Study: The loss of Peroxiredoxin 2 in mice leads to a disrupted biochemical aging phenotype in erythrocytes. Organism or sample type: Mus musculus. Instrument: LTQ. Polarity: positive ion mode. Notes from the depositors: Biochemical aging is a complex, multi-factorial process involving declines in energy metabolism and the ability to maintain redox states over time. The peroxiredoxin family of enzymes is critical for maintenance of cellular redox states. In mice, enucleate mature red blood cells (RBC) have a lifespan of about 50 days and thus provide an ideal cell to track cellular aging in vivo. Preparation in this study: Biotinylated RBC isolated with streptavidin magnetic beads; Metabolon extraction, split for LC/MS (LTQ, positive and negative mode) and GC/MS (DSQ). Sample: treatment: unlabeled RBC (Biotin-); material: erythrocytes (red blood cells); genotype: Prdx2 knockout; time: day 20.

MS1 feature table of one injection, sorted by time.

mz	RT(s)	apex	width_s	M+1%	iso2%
627.4	314	8.1e3	4	-	-
265.3	315	5.2e4	2	-	-
714.8	315	4.8e4	2	-	-
196.0	315	4.4e4	4	-	-
751.3	315	3.8e4	7	-	-
269.2	315	3.4e4	13	-	-
467.1	315	2.9e4	3	44	-
429.1	315	2.5e4	4	-	-
364.1	315	2.5e4	4	-	-
164.4	315	2.2e4	3	-	-
565.5	315	1.6e4	4	-	-
681.3	315	1.5e4	4	-	-
495.1	315	1.0e4	4	-	-
144.2	315	9.8e3	4	-	-
365.2	315	6.0e4	2	-	-
213.2	315	5.6e4	6	-	-
830.1	315	4.8e4	2	-	-
782.2	315	4.0e4	2	-	-
682.5	315	3.4e4	2	-	-
342.2	315	2.6e4	6	-	-
591.4	315	2.4e4	4	-	-
155.2	315	2.2e4	6	-	-
452.1	315	2.2e4	8	-	-
707.9	315	2.1e4	4	-	-
592.3	315	1.9e4	4	-	-
149.1	315	1.9e4	5	-	-
595.2	315	1.9e4	2	-	-
295.2	315	1.7e4	2	-	-
177.1	315	1.7e4	8	-	-
601.2	315	1.6e4	8	-	-
613.5	315	1.3e4	5	-	-
654.2	315	1.2e4	4	-	-
843.5	315	9.7e3	4	-	-
805.9	316	4.5e4	3	49	-
423.2	316	3.2e4	4	-	-
124.2	316	2.4e4	15	-	-
600.3	316	2.4e4	5	-	-
804.5	316	1.9e4	6	-	-
131.2	316	1.4e4	4	-	-
609.2	316	1.3e4	3	-	-
